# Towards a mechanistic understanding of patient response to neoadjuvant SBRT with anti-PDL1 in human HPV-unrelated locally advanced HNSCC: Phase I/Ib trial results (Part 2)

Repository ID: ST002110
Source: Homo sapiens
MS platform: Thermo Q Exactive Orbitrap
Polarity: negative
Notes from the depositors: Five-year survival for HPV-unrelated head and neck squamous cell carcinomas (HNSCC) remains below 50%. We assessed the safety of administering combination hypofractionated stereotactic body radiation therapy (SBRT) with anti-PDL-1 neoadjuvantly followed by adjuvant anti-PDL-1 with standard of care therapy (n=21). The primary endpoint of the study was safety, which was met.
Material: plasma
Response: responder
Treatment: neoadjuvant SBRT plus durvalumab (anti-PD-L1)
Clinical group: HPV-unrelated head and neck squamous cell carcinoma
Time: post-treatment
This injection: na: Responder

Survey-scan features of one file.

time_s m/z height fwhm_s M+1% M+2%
132 222.078 4.6e4 17 - -
132 224.032 4.6e4 17 - -
132 236.057 4.6e4 15 - -
132 249.053 4.4e4 17 - -
132 230.068 4.4e4 12 - -
132 226.036 4.4e4 16 - -
132 208.050 4.3e4 14 - -
132 262.084 4.3e4 18 - -
132 174.017 4.3e4 17 - -
132 211.049 3.9e4 16 - -
132 235.037 3.9e4 17 - -
132 260.069 3.7e4 17 - -
132 196.037 3.7e4 14 - -
132 209.046 3.6e4 18 - -
132 218.068 3.6e4 20 - -
132 172.014 3.5e4 12 - -
132 195.054 3.5e4 22 - -
132 255.063 3.5e4 19 - -
132 217.047 3.5e4 20 - -
132 178.036 3.4e4 9 - -
132 203.068 3.4e4 15 - -
132 237.064 3.3e4 4 - -
132 212.021 3.3e4 13 - -
132 181.015 3.3e4 19 - -
132 214.048 3.2e4 15 - -
132 162.053 3.2e4 10 - -
132 228.088 3.2e4 9 - -
132 110.023 3.1e4 17 - -
132 263.080 3.1e4 19 - -
132 186.053 3.1e4 18 - -
132 191.020 3.0e4 13 - -
132 253.048 3.0e4 5 - -
132 236.032 2.9e4 5 - -
132 215.057 2.8e4 8 - -
132 253.809 2.7e4 5 - -
132 206.031 2.6e4 9 - -
132 176.033 2.6e4 10 - -
132 268.059 2.4e4 7 - -
132 171.138 2.3e5 2 - -
132 140.024 2.2e5 11 13 41
